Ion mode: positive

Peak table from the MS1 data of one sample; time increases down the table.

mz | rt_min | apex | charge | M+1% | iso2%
114.015 | 15.00 | 2.6e1 | - | - | -
101.965 | 15.00 | 1.7e1 | - | - | -
728.671 | 15.00 | 1.4e1 | - | - | -
634.631 | 15.01 | 4.4e1 | - | - | -
610.626 | 15.01 | 3.7e1 | - | - | -
535.501 | 15.01 | 3.0e1 | - | - | -
563.535 | 15.01 | 2.7e1 | - | - | -
521.485 | 15.01 | 2.7e1 | - | - | -
607.589 | 15.01 | 2.5e1 | - | - | -
490.431 | 15.01 | 2.1e1 | - | - | -
223.991 | 15.02 | 6.6e1 | - | - | -
508.483 | 15.02 | 5.8e1 | - | - | -
245.881 | 15.02 | 3.5e1 | - | - | -
676.672 | 15.02 | 2.6e1 | - | - | -
453.780 | 15.02 | 2.5e1 | - | - | -
605.593 | 15.02 | 2.2e1 | - | - | -
286.911 | 15.02 | 1.8e1 | - | - | -
527.535 | 15.02 | 1.7e1 | - | - | -
506.260 | 15.02 | 1.6e1 | - | - | -
657.602 | 15.02 | 1.3e1 | - | - | -
482.465 | 15.03 | 5.1e1 | - | - | -
547.506 | 15.03 | 2.6e1 | - | - | -
611.621 | 15.03 | 2.5e1 | - | - | -
659.612 | 15.03 | 1.6e1 | - | - | -
505.435 | 15.03 | 1.1e1 | - | - | -
496.483 | 15.03 | 5.9e1 | - | - | -
592.581 | 15.03 | 5.5e1 | - | - | -
618.590 | 15.03 | 4.4e1 | - | - | -
604.579 | 15.03 | 4.2e1 | - | - | -
539.533 | 15.03 | 3.5e1 | - | - | -
548.514 | 15.04 | 6.3e1 | - | - | -
186.982 | 15.04 | 5.0e1 | - | - | -
594.582 | 15.04 | 4.4e1 | - | - | -
596.604 | 15.04 | 3.7e1 | - | - | -
284.913 | 15.04 | 2.8e1 | - | - | -
686.655 | 15.04 | 2.3e1 | - | - | -
533.495 | 15.04 | 2.1e1 | - | - | -
428.427 | 15.04 | 1.1e1 | - | - | -
622.622 | 15.05 | 4.5e1 | - | - | -
648.642 | 15.05 | 4.2e1 | - | - | -
616.577 | 15.05 | 3.3e1 | - | - | -
664.662 | 15.05 | 3.2e1 | - | - | -
535.508 | 15.05 | 3.2e1 | - | - | -
504.460 | 15.05 | 2.9e1 | - | - | -
501.374 | 15.05 | 1.5e1 | - | - | -
354.935 | 15.05 | 1.3e1 | - | - | -
102.506 | 15.05 | 1.2e1 | - | - | -
576.543 | 15.06 | 5.7e1 | - | - | -
660.633 | 15.06 | 3.8e1 | - | - | -
110.017 | 15.06 | 2.8e1 | - | - | -
156.989 | 15.06 | 2.6e1 | - | - | -
499.493 | 15.06 | 1.4e1 | - | - | -
554.561 | 15.07 | 5.0e1 | - | - | -
509.488 | 15.07 | 3.2e1 | - | - | -
146.980 | 15.07 | 2.5e1 | - | - | -
684.625 | 15.07 | 2.3e1 | - | - | -
560.521 | 15.08 | 5.1e1 | - | - | -
646.614 | 15.08 | 4.9e1 | - | - | -
630.590 | 15.08 | 3.6e1 | - | - | -
465.256 | 15.08 | 3.1e1 | - | - | -
470.472 | 15.08 | 2.8e1 | - | - | -
603.409 | 15.08 | 2.1e1 | - | - | -
244.887 | 15.08 | 1.4e1 | - | - | -
536.511 | 15.09 | 7.2e1 | - | - | -
145.956 | 15.09 | 6.7e1 | - | - | -
634.620 | 15.09 | 4.5e1 | - | - | -
558.495 | 15.09 | 3.3e1 | - | - | -
165.989 | 15.09 | 3.2e1 | - | - | -
579.565 | 15.09 | 3.2e1 | - | - | -
609.607 | 15.09 | 2.9e1 | - | - | -
539.191 | 15.09 | 2.5e1 | - | - | -
677.682 | 15.09 | 1.6e1 | - | - | -
223.989 | 15.09 | 7.2e1 | - | - | -
243.887 | 15.09 | 6.4e1 | - | - | -
524.519 | 15.09 | 6.3e1 | - | - | -
494.462 | 15.09 | 5.2e1 | - | - | -
540.543 | 15.09 | 5.1e1 | - | - | -
565.551 | 15.09 | 3.4e1 | - | - | -
589.540 | 15.09 | 2.8e1 | - | - | -
513.524 | 15.09 | 2.4e1 | - | - | -
466.436 | 15.09 | 2.4e1 | - | - | -
481.455 | 15.09 | 2.2e1 | - | - | -
516.439 | 15.09 | 2.2e1 | - | - | -
113.521 | 15.09 | 1.1e1 | - | - | -
105.952 | 15.09 | 1.1e1 | - | - | -
592.571 | 15.10 | 6.6e1 | - | - | -
532.483 | 15.10 | 4.5e1 | - | - | -
468.461 | 15.10 | 3.6e1 | - | - | -
117.962 | 15.10 | 2.7e1 | - | - | -
490.430 | 15.10 | 1.6e1 | - | - | -
472.479 | 15.10 | 1.2e1 | - | - | -
555.568 | 15.11 | 2.8e1 | - | - | -
638.661 | 15.11 | 2.4e1 | - | - | -
656.608 | 15.11 | 2.1e1 | - | - | -
485.475 | 15.11 | 1.6e1 | - | - | -
550.529 | 15.12 | 7.0e1 | - | - | -
512.508 | 15.12 | 6.3e1 | - | - | -
574.527 | 15.12 | 5.4e1 | - | - | -
526.524 | 15.12 | 5.2e1 | - | - | -
568.573 | 15.12 | 5.0e1 | - | - | -
573.509 | 15.12 | 2.5e1 | - | - | -
591.564 | 15.12 | 2.5e1 | - | - | -
654.589 | 15.12 | 2.4e1 | - | - | -
469.453 | 15.12 | 1.8e1 | - | - | -
734.698 | 15.12 | 1.0e1 | - | - | -
510.502 | 15.13 | 7.0e1 | 1 | 49 | -
548.509 | 15.13 | 6.9e1 | - | - | -
608.616 | 15.13 | 5.7e1 | - | - | -
528.533 | 15.13 | 2.6e1 | - | - | -
617.573 | 15.13 | 2.5e1 | - | - | -
100.959 | 15.13 | 2.4e1 | - | - | -
688.654 | 15.13 | 2.4e1 | - | - | -
663.652 | 15.13 | 2.3e1 | - | - | -
125.974 | 15.13 | 2.0e1 | - | - | -
183.959 | 15.13 | 1.6e1 | - | - | -
545.477 | 15.13 | 1.6e1 | - | - | -
546.505 | 15.14 | 5.8e1 | - | - | -
602.560 | 15.14 | 5.1e1 | - | - | -
142.993 | 15.14 | 3.6e1 | - | - | -
544.483 | 15.14 | 3.4e1 | - | - | -
652.674 | 15.14 | 2.5e1 | - | - | -
625.636 | 15.14 | 2.0e1 | - | - | -
639.633 | 15.14 | 1.6e1 | - | - | -
728.691 | 15.14 | 1.5e1 | - | - | -
632.605 | 15.14 | 4.9e1 | - | - | -
648.648 | 15.14 | 4.4e1 | - | - | -
658.622 | 15.14 | 3.8e1 | - | - | -
541.199 | 15.14 | 1.8e1 | - | - | -
552.545 | 15.15 | 6.8e1 | - | - | -
101.507 | 15.15 | 4.9e1 | - | - | -
588.542 | 15.15 | 4.5e1 | - | - | -
617.582 | 15.15 | 2.4e1 | - | - | -
485.490 | 15.15 | 2.0e1 | - | - | -
666.670 | 15.15 | 2.0e1 | - | - | -
207.014 | 15.15 | 1.1e1 | - | - | -
496.490 | 15.16 | 6.3e1 | - | - | -
505.249 | 15.16 | 6.1e1 | - | - | -
616.570 | 15.16 | 4.1e1 | - | - | -
558.497 | 15.16 | 3.9e1 | - | - | -
572.512 | 15.16 | 3.6e1 | - | - | -
478.435 | 15.16 | 2.9e1 | - | - | -
672.633 | 15.16 | 2.6e1 | - | - | -
555.559 | 15.16 | 2.2e1 | - | - | -
456.451 | 15.16 | 1.8e1 | - | - | -
140.957 | 15.16 | 1.5e1 | - | - | -
508.273 | 15.16 | 1.4e1 | - | - | -
102.506 | 15.16 | 1.3e1 | - | - | -
582.586 | 15.17 | 4.2e1 | - | - | -
674.641 | 15.17 | 4.0e1 | - | - | -
535.507 | 15.17 | 3.3e1 | - | - | -
101.008 | 15.17 | 3.2e1 | - | - | -
284.912 | 15.17 | 2.7e1 | - | - | -
452.421 | 15.17 | 2.5e1 | - | - | -
471.478 | 15.17 | 1.8e1 | - | - | -
115.965 | 15.18 | 5.9e1 | - | - | -
532.486 | 15.18 | 4.8e1 | - | - | -
662.659 | 15.18 | 3.8e1 | - | - | -
553.541 | 15.18 | 3.7e1 | - | - | -
465.256 | 15.18 | 2.4e1 | - | - | -
158.969 | 15.18 | 2.0e1 | - | - | -
103.955 | 15.18 | 1.9e1 | - | - | -
113.515 | 15.18 | 1.6e1 | - | - | -
648.640 | 15.19 | 5.1e1 | 1 | 52 | -
507.256 | 15.19 | 4.3e1 | - | - | -
480.451 | 15.19 | 4.1e1 | - | - | -
117.958 | 15.19 | 3.1e1 | - | - | -
527.525 | 15.19 | 2.3e1 | - | - | -
156.993 | 15.19 | 1.9e1 | - | - | -
655.610 | 15.19 | 1.8e1 | - | - | -
479.438 | 15.19 | 1.6e1 | - | - | -
730.705 | 15.19 | 1.5e1 | - | - | -
438.416 | 15.19 | 1.1e1 | - | - | -
244.882 | 15.19 | 1.1e1 | - | - | -
505.254 | 15.20 | 6.4e1 | - | - | -
494.466 | 15.20 | 5.5e1 | - | - | -
507.270 | 15.20 | 5.0e1 | - | - | -
484.489 | 15.20 | 3.9e1 | - | - | -
523.504 | 15.20 | 4.4e1 | - | - | -
142.989 | 15.20 | 4.3e1 | - | - | -
515.356 | 15.20 | 4.3e1 | - | - | -
518.467 | 15.20 | 3.5e1 | - | - | -
577.543 | 15.20 | 3.4e1 | - | - | -
500.515 | 15.20 | 1.9e1 | - | - | -
620.602 | 15.21 | 6.0e1 | - | - | -
471.331 | 15.21 | 4.8e1 | - | - | -
549.517 | 15.21 | 4.5e1 | - | - | -
581.571 | 15.21 | 3.6e1 | - | - | -
614.560 | 15.21 | 3.5e1 | - | - | -
619.604 | 15.21 | 2.9e1 | - | - | -
146.984 | 15.21 | 2.8e1 | - | - | -
667.668 | 15.21 | 1.4e1 | - | - | -
286.904 | 15.21 | 1.2e1 | - | - | -
526.534 | 15.22 | 6.6e1 | - | - | -
506.467 | 15.22 | 4.4e1 | - | - | -
547.506 | 15.22 | 3.2e1 | - | - | -
619.586 | 15.22 | 3.2e1 | - | - | -
533.493 | 15.22 | 2.6e1 | - | - | -
113.963 | 15.22 | 2.2e1 | - | - | -
103.960 | 15.22 | 2.1e1 | - | - | -
587.524 | 15.22 | 1.7e1 | - | - | -
111.279 | 15.22 | 1.6e1 | - | - | -
608.605 | 15.23 | 7.2e1 | - | - | -
596.607 | 15.23 | 5.2e1 | - | - | -
591.558 | 15.23 | 4.2e1 | - | - | -
284.909 | 15.23 | 3.0e1 | - | - | -
597.619 | 15.23 | 2.3e1 | - | - | -
684.655 | 15.23 | 2.3e1 | - | - | -
663.651 | 15.23 | 2.2e1 | - | - | -
680.698 | 15.23 | 2.2e1 | - | - | -
156.990 | 15.23 | 2.1e1 | - | - | -
603.392 | 15.23 | 1.6e1 | - | - | -
138.979 | 15.24 | 4.0e1 | - | - | -
605.589 | 15.24 | 3.6e1 | - | - | -
105.955 | 15.24 | 1.1e1 | - | - | -
622.630 | 15.25 | 5.5e1 | - | - | -
650.649 | 15.25 | 4.6e1 | - | - | -
468.452 | 15.25 | 3.6e1 | - | - | -
561.528 | 15.25 | 2.9e1 | - | - | -
631.602 | 15.25 | 2.5e1 | - | - | -
681.678 | 15.25 | 1.9e1 | - | - | -
488.405 | 15.25 | 1.3e1 | - | - | -
145.959 | 15.25 | 6.5e1 | - | - | -
636.638 | 15.25 | 5.4e1 | - | - | -
509.478 | 15.25 | 3.1e1 | - | - | -
490.430 | 15.25 | 2.2e1 | - | - | -
442.440 | 15.25 | 2.0e1 | - | - | -
493.452 | 15.25 | 1.9e1 | - | - | -
580.578 | 15.26 | 7.2e1 | - | - | -
506.476 | 15.26 | 4.8e1 | - | - | -
563.542 | 15.26 | 3.9e1 | - | - | -
569.581 | 15.26 | 2.7e1 | - | - | -
555.578 | 15.26 | 2.5e1 | - | - | -
483.466 | 15.26 | 2.4e1 | - | - | -
718.729 | 15.26 | 1.9e1 | - | - | -
560.513 | 15.27 | 5.8e1 | - | - | -
630.597 | 15.27 | 4.5e1 | - | - | -
165.989 | 15.27 | 3.9e1 | - | - | -
586.523 | 15.27 | 3.7e1 | - | - | -
623.631 | 15.27 | 3.7e1 | - | - | -
589.548 | 15.27 | 3.4e1 | - | - | -
114.014 | 15.27 | 3.3e1 | - | - | -
567.569 | 15.27 | 3.2e1 | - | - | -
690.682 | 15.27 | 3.2e1 | - | - | -
642.599 | 15.27 | 2.9e1 | - | - | -
499.504 | 15.27 | 1.9e1 | - | - | -
626.643 | 15.27 | 1.7e1 | - | - | -
732.711 | 15.27 | 1.3e1 | - | - | -
616.582 | 15.28 | 5.6e1 | - | - | -
532.480 | 15.28 | 5.0e1 | 1 | 56 | -
658.620 | 15.28 | 4.7e1 | 1 | 48 | -
607.599 | 15.28 | 3.5e1 | - | - | -
509.490 | 15.28 | 3.3e1 | - | - | -
561.509 | 15.28 | 3.0e1 | - | - | -
570.493 | 15.28 | 2.9e1 | - | - | -
103.957 | 15.28 | 1.9e1 | - | - | -
529.550 | 15.28 | 1.8e1 | - | - | -
154.969 | 15.28 | 1.3e1 | - | - | -
186.979 | 15.29 | 7.1e1 | - | - | -
621.605 | 15.29 | 3.5e1 | - | - | -
635.628 | 15.29 | 3.5e1 | - | - | -
651.660 | 15.29 | 3.2e1 | - | - | -
597.605 | 15.29 | 2.8e1 | - | - | -
124.965 | 15.29 | 1.7e1 | - | - | -
539.187 | 15.29 | 1.7e1 | - | - | -
428.416 | 15.29 | 1.4e1 | - | - | -
688.668 | 15.30 | 3.5e1 | - | - | -
702.681 | 15.30 | 3.0e1 | - | - | -
313.260 | 15.30 | 2.9e1 | - | - | -
645.600 | 15.30 | 2.3e1 | - | - | -
573.519 | 15.30 | 2.3e1 | - | - | -
579.572 | 15.31 | 4.3e1 | - | - | -
468.444 | 15.31 | 3.1e1 | - | - | -
521.502 | 15.31 | 2.9e1 | - | - | -
547.487 | 15.31 | 2.8e1 | - | - | -
559.507 | 15.31 | 2.2e1 | - | - | -
183.961 | 15.31 | 2.0e1 | - | - | -
593.575 | 15.31 | 4.0e1 | - | - | -
692.679 | 15.31 | 3.2e1 | - | - | -
686.652 | 15.31 | 3.1e1 | - | - | -
528.536 | 15.31 | 3.1e1 | - | - | -
631.593 | 15.31 | 3.0e1 | - | - | -
615.567 | 15.31 | 2.0e1 | - | - | -
226.950 | 15.31 | 1.4e1 | - | - | -
224.982 | 15.31 | 1.2e1 | - | - | -
540.549 | 15.32 | 7.3e1 | - | - | -
508.476 | 15.32 | 6.4e1 | - | - | -
507.269 | 15.32 | 4.9e1 | - | - | -
492.452 | 15.32 | 4.2e1 | - | - | -
535.496 | 15.32 | 3.8e1 | - | - | -
583.608 | 15.32 | 2.5e1 | - | - | -
554.434 | 15.32 | 2.4e1 | - | - | -
313.908 | 15.32 | 2.2e1 | - | - | -
568.581 | 15.33 | 6.2e1 | - | - | -
582.587 | 15.33 | 5.4e1 | - | - | -
546.506 | 15.33 | 5.1e1 | - | - | -
605.578 | 15.33 | 4.3e1 | - | - | -
652.670 | 15.33 | 3.8e1 | - | - | -
586.544 | 15.34 | 4.9e1 | - | - | -
567.562 | 15.34 | 4.8e1 | - | - | -
577.553 | 15.34 | 4.8e1 | - | - | -
142.993 | 15.34 | 4.0e1 | - | - | -
533.480 | 15.34 | 2.9e1 | - | - | -
573.529 | 15.34 | 2.7e1 | - | - | -
516.466 | 15.34 | 1.9e1 | - | - | -
443.338 | 15.34 | 1.6e1 | - | - | -
102.092 | 15.34 | 1.5e1 | - | - | -
707.720 | 15.34 | 1.2e1 | - | - | -
546.494 | 15.35 | 6.0e1 | - | - | -
427.310 | 15.35 | 5.8e1 | - | - | -
646.626 | 15.35 | 5.2e1 | - | - | -
138.980 | 15.35 | 4.1e1 | - | - | -
633.605 | 15.35 | 3.4e1 | - | - | -
527.236 | 15.35 | 1.8e1 | - | - | -
575.539 | 15.36 | 3.8e1 | - | - | -
112.967 | 15.36 | 1.1e1 | - | - | -
568.569 | 15.36 | 7.1e1 | - | - | -
624.638 | 15.36 | 4.9e1 | - | - | -
678.684 | 15.36 | 3.9e1 | - | - | -
556.573 | 15.36 | 3.1e1 | - | - | -
712.669 | 15.36 | 2.4e1 | - | - | -
481.456 | 15.36 | 1.6e1 | - | - | -
102.505 | 15.36 | 1.4e1 | - | - | -
683.632 | 15.36 | 1.1e1 | - | - | -
540.541 | 15.37 | 7.3e1 | - | - | -
482.466 | 15.37 | 4.6e1 | - | - | -
663.655 | 15.37 | 3.4e1 | - | - | -
500.505 | 15.37 | 2.6e1 | - | - | -
485.480 | 15.37 | 1.7e1 | - | - | -
572.513 | 15.38 | 3.9e1 | - | - | -
466.435 | 15.38 | 3.0e1 | - | - | -
527.540 | 15.38 | 2.4e1 | - | - | -
156.993 | 15.38 | 2.1e1 | - | - | -
740.705 | 15.38 | 1.5e1 | - | - | -
286.908 | 15.38 | 1.0e1 | - | - | -
505.251 | 15.39 | 6.5e1 | - | - | -
649.642 | 15.39 | 3.6e1 | - | - | -
497.487 | 15.39 | 2.7e1 | - | - | -
490.440 | 15.39 | 1.9e1 | - | - | -
608.600 | 15.40 | 7.3e1 | - | - | -
165.990 | 15.40 | 3.9e1 | - | - | -
583.597 | 15.40 | 3.2e1 | - | - | -
101.008 | 15.40 | 2.9e1 | - | - | -
700.667 | 15.40 | 2.7e1 | - | - | -
498.495 | 15.41 | 6.1e1 | 1 | 30 | -
507.262 | 15.41 | 4.7e1 | - | - | -
664.672 | 15.41 | 4.5e1 | 1 | 45 | -
561.523 | 15.41 | 3.6e1 | - | - | -
702.675 | 15.41 | 3.6e1 | - | - | -
544.477 | 15.41 | 3.4e1 | - | - | -
454.431 | 15.41 | 2.6e1 | - | - | -
570.487 | 15.41 | 2.5e1 | - | - | -
369.300 | 15.41 | 2.3e1 | - | - | -
679.687 | 15.41 | 1.7e1 | - | - | -
648.638 | 15.42 | 7.3e1 | - | - | -
604.580 | 15.42 | 7.0e1 | - | - | -
553.550 | 15.42 | 6.3e1 | - | - | -
551.533 | 15.42 | 5.1e1 | - | - | -
595.589 | 15.42 | 4.4e1 | - | - | -
570.568 | 15.42 | 4.1e1 | - | - | -
558.505 | 15.42 | 3.4e1 | - | - | -
504.458 | 15.42 | 2.6e1 | - | - | -
710.626 | 15.42 | 1.6e1 | - | - | -
602.553 | 15.42 | 6.0e1 | - | - | -
563.530 | 15.42 | 5.5e1 | - | - | -
138.975 | 15.42 | 4.8e1 | - | - | -
470.474 | 15.42 | 3.5e1 | - | - | -
509.475 | 15.42 | 3.0e1 | - | - | -
444.451 | 15.42 | 1.3e1 | - | - | -
399.297 | 15.42 | 1.1e1 | - | - | -
586.531 | 15.43 | 5.0e1 | - | - | -
549.508 | 15.43 | 4.5e1 | - | - | -
672.639 | 15.43 | 3.7e1 | - | - | -
666.688 | 15.43 | 3.3e1 | 1 | 58 | -
141.952 | 15.43 | 2.2e1 | - | - | -
657.624 | 15.43 | 2.1e1 | - | - | -
144.984 | 15.44 | 6.3e1 | - | - | -
142.989 | 15.44 | 3.9e1 | - | - | -
642.597 | 15.44 | 3.8e1 | - | - | -
530.469 | 15.44 | 3.1e1 | - | - | -
547.498 | 15.44 | 3.0e1 | - | - | -
716.707 | 15.44 | 3.0e1 | 1 | 54 | -
156.989 | 15.44 | 1.7e1 | - | - | -
532.477 | 15.45 | 5.4e1 | - | - | -
605.583 | 15.45 | 4.6e1 | - | - | -
572.506 | 15.45 | 4.1e1 | - | - | -
656.611 | 15.45 | 3.9e1 | - | - | -
686.655 | 15.45 | 2.9e1 | - | - | -
452.416 | 15.45 | 2.0e1 | - | - | -
306.890 | 15.45 | 1.9e1 | - | - | -
728.697 | 15.45 | 1.6e1 | - | - | -
430.438 | 15.45 | 1.4e1 | - | - | -
757.725 | 15.45 | 1.0e1 | - | - | -
577.551 | 15.46 | 6.4e1 | - | - | -
621.613 | 15.46 | 4.5e1 | - | - | -
511.502 | 15.46 | 3.6e1 | - | - | -
513.520 | 15.46 | 2.8e1 | - | - | -
708.738 | 15.46 | 1.8e1 | - | - | -
442.434 | 15.46 | 1.6e1 | - | - | -
467.438 | 15.46 | 1.2e1 | - | - | -
327.250 | 15.46 | 1.0e1 | - | - | -
